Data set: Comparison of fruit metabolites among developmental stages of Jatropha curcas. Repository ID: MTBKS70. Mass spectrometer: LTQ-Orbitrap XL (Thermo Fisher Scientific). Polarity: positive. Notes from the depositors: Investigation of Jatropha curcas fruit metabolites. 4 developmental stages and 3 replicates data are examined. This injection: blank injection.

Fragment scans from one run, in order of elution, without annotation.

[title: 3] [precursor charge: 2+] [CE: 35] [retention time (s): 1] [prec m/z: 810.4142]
peak|M/Z|I(rel) %
1|665.826|10
2|666.454|12
3|680.034|85
4|681.079|17
5|722.403|12
6|723.111|12
7|727.638|5
8|736.380|100
9|737.203|90
10|788.065|30
11|789.075|6
12|793.017|10
13|794.048|7
14|801.874|25
15|994.419|6
16|1065.429|11
17|1066.405|7
18|1164.433|31
19|1165.449|20
20|1166.547|6
21|1221.471|12
22|1222.534|7

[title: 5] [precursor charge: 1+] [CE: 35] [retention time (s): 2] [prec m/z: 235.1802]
peak|M/Z|I(rel) %
1|86.087|100
2|87.097|7

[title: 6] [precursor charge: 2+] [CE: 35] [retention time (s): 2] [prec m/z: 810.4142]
peak|M/Z|I(rel) %
1|308.177|4
2|666.161|18
3|666.964|4
4|680.116|72
5|680.970|15
6|722.358|7
7|723.072|14
8|736.383|52
9|736.995|100
10|788.250|20
11|789.025|4
12|794.033|5
13|802.056|75
14|802.995|5
15|994.356|6
16|1065.401|10
17|1066.438|7
18|1164.452|23
19|1165.490|21
20|1166.461|5
21|1221.536|10
22|1222.509|10

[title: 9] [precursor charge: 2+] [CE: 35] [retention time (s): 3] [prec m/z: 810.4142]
peak|M/Z|I(rel) %
1|666.084|21
2|667.082|5
3|679.830|44
4|680.509|44
5|722.413|12
6|723.066|15
7|727.939|8
8|736.362|100
9|737.046|80
10|737.929|7
11|787.838|16
12|788.599|13
13|793.589|9
14|801.729|18
15|994.359|7
16|1065.459|13
17|1066.456|6
18|1164.445|30
19|1165.454|20
20|1166.470|6
21|1221.446|12
22|1222.493|9

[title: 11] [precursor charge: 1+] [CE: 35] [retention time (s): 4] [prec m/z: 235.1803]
peak|M/Z|I(rel) %
1|86.072|100
2|87.114|6

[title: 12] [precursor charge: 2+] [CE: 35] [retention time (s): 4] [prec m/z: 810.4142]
peak|M/Z|I(rel) %
1|666.203|18
2|667.041|5
3|680.167|65
4|681.008|11
5|722.721|13
6|723.388|4
7|736.307|31
8|736.979|100
9|788.304|17
10|793.187|5
11|794.011|5
12|802.149|57
13|802.988|8
14|994.415|5
15|995.416|5
16|1065.416|8
17|1066.418|8
18|1164.429|15
19|1165.479|23
20|1166.474|5
21|1221.445|6
22|1222.479|10

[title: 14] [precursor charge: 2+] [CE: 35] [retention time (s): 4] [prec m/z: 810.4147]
peak|M/Z|I(rel) %
1|308.277|3
2|665.797|7
3|666.572|6
4|679.770|27
5|680.496|27
6|722.625|14
7|728.123|4
8|736.600|100
9|737.593|17
10|788.200|18
11|793.122|4
12|793.810|4
13|801.758|11
14|994.429|3
15|995.546|2
16|1065.467|8
17|1066.442|5
18|1164.452|15
19|1165.489|13
20|1166.582|3
21|1221.531|6
22|1222.486|6

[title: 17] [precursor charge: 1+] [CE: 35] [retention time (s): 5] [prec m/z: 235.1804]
peak|M/Z|I(rel) %
1|86.068|100
2|87.099|6

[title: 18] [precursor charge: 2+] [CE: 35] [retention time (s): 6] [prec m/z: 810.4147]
peak|M/Z|I(rel) %
1|666.181|12
2|666.980|4
3|680.199|44
4|680.922|13
5|722.950|16
6|736.848|100
7|737.935|4
8|788.218|12
9|788.995|6
10|793.627|5
11|802.194|43
12|802.946|10
13|994.359|2
14|995.489|6
15|1065.245|5
16|1066.371|7
17|1164.390|10
18|1165.460|21
19|1166.443|5
20|1221.496|4
21|1222.501|9
22|1223.498|3

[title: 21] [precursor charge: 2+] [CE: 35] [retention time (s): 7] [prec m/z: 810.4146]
peak|M/Z|I(rel) %
1|666.127|13
2|667.055|3
3|680.071|49
4|681.018|10
5|722.624|14
6|728.129|4
7|736.563|100
8|737.429|17
9|738.127|6
10|788.073|15
11|789.059|4
12|793.783|7
13|801.353|4
14|802.021|12
15|994.435|5
16|1065.419|9
17|1066.456|4
18|1164.442|19
19|1165.489|11
20|1166.542|4
21|1221.502|8
22|1222.495|6

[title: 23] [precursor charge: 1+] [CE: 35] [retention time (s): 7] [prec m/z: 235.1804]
peak|M/Z|I(rel) %
1|86.110|100
2|87.083|6

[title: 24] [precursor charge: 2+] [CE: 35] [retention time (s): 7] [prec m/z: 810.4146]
peak|M/Z|I(rel) %
1|665.836|5
2|666.533|10
3|680.209|52
4|680.898|11
5|723.031|14
6|728.027|4
7|736.742|100
8|737.531|20
9|788.484|16
10|793.642|5
11|801.485|4
12|802.227|49
13|802.984|5
14|994.454|3
15|995.434|4
16|1065.476|6
17|1066.429|7
18|1164.432|12
19|1165.467|19
20|1166.458|7
21|1221.384|5
22|1222.494|9
